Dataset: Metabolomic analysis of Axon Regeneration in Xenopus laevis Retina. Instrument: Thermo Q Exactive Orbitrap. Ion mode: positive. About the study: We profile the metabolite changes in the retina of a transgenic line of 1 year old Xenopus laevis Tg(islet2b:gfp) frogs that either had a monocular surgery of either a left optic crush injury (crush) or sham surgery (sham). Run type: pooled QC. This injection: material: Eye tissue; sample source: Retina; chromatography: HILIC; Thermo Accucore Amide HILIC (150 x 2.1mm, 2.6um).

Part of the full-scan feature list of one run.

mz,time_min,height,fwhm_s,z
481.2612,0.06,1.6e5,4,-
342.3363,0.06,1.6e5,6,-
659.3528,0.06,1.6e5,4,-
729.4179,0.06,1.6e5,4,1
291.2162,0.06,1.5e5,6,-
195.1227,0.06,1.5e5,4,-
703.3783,0.06,1.5e5,9,-
200.2007,0.06,1.5e5,6,-
374.3412,0.06,1.5e5,4,-
338.2605,0.06,1.4e5,4,-
174.1488,0.06,1.4e5,6,-
283.1750,0.06,1.4e5,4,-
465.2610,0.06,1.4e5,4,-
312.3622,0.06,1.4e5,4,-
541.2618,0.06,1.4e5,5,-
144.1383,0.06,1.4e5,4,-
313.3208,0.06,1.3e5,4,-
499.2219,0.06,1.3e5,4,-
669.4181,0.06,1.3e5,4,-
186.1851,0.06,1.3e5,6,-
228.2322,0.06,1.3e5,5,-
117.1025,0.06,1.3e5,4,-
172.1695,0.06,1.3e5,5,-
136.1121,0.06,1.3e5,4,-
251.1852,0.06,1.2e5,4,-
272.2945,0.06,1.2e5,4,-
155.1542,0.06,1.2e5,4,-
773.4444,0.06,1.2e5,5,-
128.1435,0.06,1.2e5,4,-
90.0919,0.06,1.2e5,6,-
90.9772,0.06,1.1e5,4,-
545.2449,0.06,1.1e5,4,-
506.3237,0.06,1.1e5,4,1
405.2607,0.06,1.1e5,4,-
721.3494,0.06,1.1e5,7,-
786.4760,0.06,1.0e5,4,-
387.0868,0.06,9.9e4,4,-
405.0527,0.06,9.9e4,4,-
71.0821,0.06,9.9e4,4,-
106.0866,0.06,9.5e4,4,-
83.0608,0.13,1.0e6,4,-
146.1172,0.13,7.8e5,4,-
79.9902,0.13,5.9e5,3,-
87.1002,0.13,2.3e5,4,-
95.0607,0.13,1.3e5,4,-
87.0921,0.13,1.3e5,4,-
372.2579,0.15,3.1e5,4,-
416.2839,0.15,2.8e5,4,-
594.3748,0.15,1.4e5,4,-
474.2903,0.15,1.4e5,4,1
460.3100,0.15,1.3e5,4,-
604.4399,0.15,9.4e4,4,-
337.1454,0.24,1.2e6,4,1
284.3222,0.24,1.2e6,4,1
130.1589,0.24,1.2e6,4,-
478.2917,0.24,1.2e6,4,1
228.2681,0.24,1.2e6,4,1
95.0607,0.24,1.2e6,3,-
326.3772,0.24,1.1e6,4,1
203.1750,0.24,1.1e6,4,-
516.3882,0.24,1.1e6,4,1
393.2084,0.24,1.1e6,4,1
472.3621,0.24,1.1e6,4,1
69.0454,0.24,1.0e6,3,-
493.3123,0.24,1.0e6,4,1
100.1124,0.24,1.0e6,4,-
506.3232,0.24,1.0e6,4,1
111.0918,0.24,1.0e6,4,-
313.1976,0.24,9.9e5,4,1
132.1018,0.24,9.9e5,4,-
708.4875,0.24,9.8e5,4,1
318.2784,0.24,9.7e5,4,1
331.2082,0.24,9.6e5,4,1
123.0791,0.24,9.2e5,4,-
81.0452,0.24,9.1e5,4,-
132.0030,0.24,9.0e5,4,-
144.9819,0.24,8.4e5,4,-
416.2843,0.24,8.4e5,4,-
242.2836,0.24,8.4e5,4,-
296.2424,0.24,8.1e5,4,-
742.4483,0.24,7.8e5,4,1
141.1383,0.24,7.5e5,4,-
212.1487,0.24,6.8e5,4,-
437.2345,0.24,6.7e5,4,1
520.3313,0.24,6.6e5,4,1
256.2628,0.24,6.5e5,4,-
550.3490,0.24,6.4e5,4,1
368.4241,0.24,6.3e5,4,1
537.3384,0.24,6.3e5,4,1
527.2733,0.24,6.3e5,4,1
348.3252,0.24,6.3e5,4,1
560.4142,0.24,6.2e5,4,1
336.2734,0.24,6.2e5,4,1
296.2940,0.24,6.2e5,4,1
571.2994,0.24,6.1e5,4,1
215.1249,0.24,6.1e5,4,-
553.3124,0.24,6.1e5,4,1
114.1278,0.24,6.1e5,4,-
313.3204,0.24,6.1e5,4,1
365.1563,0.24,6.0e5,4,1
366.2913,0.24,6.0e5,4,1
116.1071,0.24,5.8e5,4,-
371.0913,0.24,5.7e5,4,1
208.1175,0.24,5.7e5,4,-
270.2785,0.24,5.6e5,4,1
409.1824,0.24,5.5e5,4,1
597.3384,0.24,5.4e5,4,1
312.2888,0.24,5.4e5,4,1
449.2861,0.24,5.4e5,4,1
581.3643,0.24,5.3e5,4,1
97.0763,0.24,5.3e5,4,-
631.2994,0.24,5.2e5,4,1
462.2968,0.24,5.1e5,4,1
326.2528,0.24,5.1e5,4,-
428.3360,0.24,5.1e5,4,-
460.3103,0.24,5.0e5,4,-
587.2734,0.24,5.0e5,4,1
594.3752,0.24,4.9e5,4,-
483.2472,0.24,4.7e5,4,-
91.0545,0.24,4.6e5,4,-
338.2598,0.24,4.5e5,4,1
153.1383,0.24,4.5e5,4,-
314.3045,0.24,4.4e5,4,1
239.1483,0.24,4.4e5,4,-
119.1179,0.24,4.3e5,4,-
752.5137,0.24,4.3e5,4,1
481.2605,0.24,4.2e5,4,-
321.1301,0.24,4.2e5,4,-
786.4745,0.24,4.2e5,4,1
641.3647,0.24,4.1e5,4,1
434.2658,0.24,4.1e5,4,-
268.2110,0.24,4.1e5,4,-
195.1223,0.24,4.1e5,4,-
258.2784,0.24,4.0e5,4,-
284.3407,0.24,4.0e5,5,-
90.9770,0.24,4.0e5,4,-
270.3147,0.24,3.9e5,4,-
374.3407,0.24,3.9e5,4,-
638.4013,0.24,3.8e5,5,-
251.1847,0.24,3.8e5,4,-
675.3259,0.24,3.8e5,4,1
474.2907,0.24,3.7e5,4,-
250.2006,0.24,3.7e5,5,-
495.0891,0.24,3.7e5,4,1
160.1329,0.24,3.6e5,4,-
400.3045,0.24,3.6e5,4,-
183.1619,0.24,3.6e5,4,-
615.3257,0.24,3.5e5,4,1
604.4404,0.24,3.5e5,4,-
543.2473,0.24,3.5e5,4,1
509.2863,0.24,3.5e5,4,1
453.2085,0.24,3.4e5,4,-
146.9800,0.24,3.4e5,4,-
94.0655,0.24,3.4e5,6,-
158.1536,0.24,3.3e5,4,-
719.3517,0.24,3.3e5,4,1
127.1229,0.24,3.3e5,4,-
354.2838,0.24,3.2e5,4,-
302.2835,0.24,3.2e5,5,-
106.0864,0.24,3.2e5,4,-
405.0523,0.24,3.2e5,5,-
387.0860,0.24,3.2e5,4,-
564.3575,0.24,3.1e5,4,-
330.3147,0.24,3.1e5,4,1
155.1540,0.24,3.1e5,4,-
659.3516,0.24,3.1e5,4,-
129.1385,0.24,3.1e5,4,-
299.3052,0.24,3.1e5,4,-
350.1659,0.24,3.0e5,4,-
173.0780,0.24,3.0e5,4,-
155.1442,0.24,2.9e5,4,-
830.5009,0.24,2.9e5,4,-
277.1043,0.24,2.9e5,4,-
71.0820,0.24,2.9e5,4,-
557.1778,0.24,2.9e5,7,-
482.4039,0.24,2.9e5,4,-
497.2344,0.24,2.9e5,4,-
228.2317,0.24,2.9e5,4,-
240.9665,0.24,2.8e5,4,-
90.0917,0.24,2.8e5,4,-
625.3904,0.24,2.8e5,4,1
108.0809,0.24,2.7e5,4,-
439.2210,0.24,2.7e5,5,-
272.2940,0.24,2.7e5,4,-
114.0663,0.24,2.7e5,4,-
106.0653,0.24,2.6e5,5,-
226.9510,0.24,2.6e5,5,-
97.0399,0.24,2.6e5,7,-
121.9743,0.24,2.6e5,4,-
312.3616,0.24,2.5e5,4,-
405.2602,0.24,2.5e5,4,-
685.3910,0.24,2.5e5,4,-
82.0530,0.24,2.5e5,7,-
276.2681,0.24,2.5e5,4,-
499.2211,0.24,2.4e5,4,-
222.1695,0.24,2.4e5,4,-
556.4406,0.24,2.4e5,5,-
172.9794,0.24,2.4e5,5,-
468.3884,0.24,2.4e5,5,-
417.2082,0.24,2.3e5,6,-
